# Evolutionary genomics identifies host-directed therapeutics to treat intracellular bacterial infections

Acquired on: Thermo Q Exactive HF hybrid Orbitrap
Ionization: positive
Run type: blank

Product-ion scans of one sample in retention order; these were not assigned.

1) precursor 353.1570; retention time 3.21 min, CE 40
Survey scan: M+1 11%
59.0341	60
80.9494	86
88.0293	59
215.7597	74
301.7934	199
353.1573	999

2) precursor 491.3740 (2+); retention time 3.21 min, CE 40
71.0866	259
73.0294	161
73.0659	168
85.1023	159
87.0447	145
89.0605	999
133.0864	522
177.1124	236
221.1371	153
301.7885	195

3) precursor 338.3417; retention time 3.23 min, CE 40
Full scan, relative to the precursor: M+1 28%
55.0554	341
57.0709	372
69.0710	255
71.0866	281
81.0708	302
83.0864	331
97.1020	290
303.3048	241
321.3151	296
338.3408	999

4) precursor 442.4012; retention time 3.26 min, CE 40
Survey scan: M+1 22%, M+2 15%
59.0613	999
88.1130	168
215.2706	80
274.3456	89
289.0179	100
301.7993	158

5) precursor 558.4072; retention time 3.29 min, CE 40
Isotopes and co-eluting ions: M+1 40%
60.0819	53
102.1284	999
115.8361	46
155.0455	51
301.7804	113
338.1054	57

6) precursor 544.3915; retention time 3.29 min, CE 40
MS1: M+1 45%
88.1129	999
109.0779	50
123.0788	42
301.7991	55

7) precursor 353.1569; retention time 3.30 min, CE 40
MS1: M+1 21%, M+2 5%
56.0101	86
76.9074	79
106.0299	66
114.9911	69
171.1499	97
213.1416	77
301.7899	130
353.1562	999

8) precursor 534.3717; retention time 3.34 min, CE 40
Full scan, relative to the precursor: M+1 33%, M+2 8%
57.0708	383
75.0711	223
265.0631	999
301.7797	418
321.1249	717
377.1867	949
433.2493	816
456.3283	232
463.7614	236
489.3140	741

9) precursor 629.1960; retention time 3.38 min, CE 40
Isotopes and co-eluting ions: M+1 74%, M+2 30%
73.0477	687
91.0584	799
225.0433	513
285.0088	369
286.0095	331
301.7751	459
301.8152	447
355.0713	419
356.0734	999
372.1030	378

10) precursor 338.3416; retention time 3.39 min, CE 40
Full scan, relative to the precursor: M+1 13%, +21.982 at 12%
55.0551	417
57.0709	517
59.0502	396
69.0709	666
81.0706	276
83.0866	506
97.1021	454
301.8025	281
307.9796	278
338.3417	999

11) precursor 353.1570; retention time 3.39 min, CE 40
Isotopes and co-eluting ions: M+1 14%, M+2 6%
80.9488	72
154.1231	96
171.1508	87
213.2317	57
231.1100	56
353.1571	999

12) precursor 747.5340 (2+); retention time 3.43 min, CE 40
133.0864	999
155.0996	285
177.1125	386
183.1271	237
209.0110	285
221.1389	332
283.5103	259
301.7635	353
301.8058	707
1228.8296	281

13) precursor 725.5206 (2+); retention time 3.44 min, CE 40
117.0923	229
133.0864	999
177.1130	400
221.1397	220
225.8321	215
264.1189	220
301.7968	388
480.8787	209
520.6205	220
644.1683	210

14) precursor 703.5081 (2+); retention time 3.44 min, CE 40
101.4574	231
133.0868	999
144.7524	228
177.1121	511
199.1249	291
221.1394	433
253.1475	218
301.7771	264
301.8107	279
358.4878	249

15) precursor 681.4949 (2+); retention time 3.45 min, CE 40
115.7428	226
133.0866	999
157.5133	224
177.1129	607
206.0867	231
301.8042	233
821.5557	266
1128.8176	247

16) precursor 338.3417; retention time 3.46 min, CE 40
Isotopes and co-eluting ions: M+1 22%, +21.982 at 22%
55.0553	317
57.0710	289
69.0711	529
81.0708	178
83.0866	317
95.0867	214
97.1022	201
301.7822	411
303.3051	203
338.3412	999

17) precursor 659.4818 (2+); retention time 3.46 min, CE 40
133.0866	999
155.4525	254
177.1132	572
220.5817	255
260.7893	241
301.7994	374
422.8053	282
451.9629	245
913.4874	318

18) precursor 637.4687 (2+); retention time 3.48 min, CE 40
89.0605	999
109.7074	112
109.9674	109
133.0861	563
177.1128	253
199.1261	175
221.1397	140
301.7914	191
544.7726	137
1205.3639	118

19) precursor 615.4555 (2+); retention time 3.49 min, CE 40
87.0453	208
89.0605	999
107.4518	213
114.5326	205
133.0863	467
177.1123	330
227.0251	225
269.4478	207
301.7882	441
472.4023	212

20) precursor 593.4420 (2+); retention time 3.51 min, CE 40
85.1022	154
87.0451	271
89.0606	999
133.0865	596
177.1130	191
199.1256	191
221.1392	146
273.8832	161
301.7791	378
559.3218	147

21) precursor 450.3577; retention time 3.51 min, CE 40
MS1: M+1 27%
55.0544	34
59.0613	238
60.0817	999
69.9605	36
69.9665	38
149.0248	72
301.8041	49
312.2368	40
418.2972	46

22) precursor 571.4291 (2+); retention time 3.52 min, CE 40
85.1022	90
87.0448	146
89.0604	999
133.0861	456
140.8194	86
177.1129	186
199.1249	100
221.1393	101
301.7849	119
632.1797	87

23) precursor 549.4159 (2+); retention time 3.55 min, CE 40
85.1023	171
87.0447	92
89.0605	999
117.0920	66
133.0863	563
177.1129	218
199.1253	114
221.1397	163
301.7730	111
301.8079	75

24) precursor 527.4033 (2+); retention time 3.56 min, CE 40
73.0295	119
85.1021	114
87.0451	129
89.0605	999
133.0863	501
177.1127	302
199.1274	105
221.1393	96
301.7752	91
301.8071	92

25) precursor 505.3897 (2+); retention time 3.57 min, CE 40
71.0867	204
73.0293	148
85.1021	152
87.0447	184
89.0603	999
133.0862	552
177.1125	163
221.1405	248
301.7872	215
362.2229	195

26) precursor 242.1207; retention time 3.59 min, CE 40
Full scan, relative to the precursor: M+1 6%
83.0867	49
106.0657	616
182.0629	64
242.1214	999

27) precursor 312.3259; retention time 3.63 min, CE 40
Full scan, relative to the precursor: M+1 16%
50.9351	64
57.0709	191
60.0454	229
80.9695	55
91.0550	166
149.0235	78
179.9693	59
240.0027	57
312.3262	999

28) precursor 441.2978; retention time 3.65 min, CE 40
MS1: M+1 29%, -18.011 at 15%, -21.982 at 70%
88.1129	115
146.1402	130
301.7953	155
400.9231	119
441.2975	999

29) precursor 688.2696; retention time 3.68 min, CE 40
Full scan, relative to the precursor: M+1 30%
133.0867	343
219.9749	262
245.2723	287
301.7975	792
442.5007	304
474.8383	297
592.9824	309
688.2662	999

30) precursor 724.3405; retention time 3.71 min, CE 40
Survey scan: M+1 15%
59.0613	999
65.0804	35
102.1288	68
165.9570	44
301.7918	214
397.0779	53
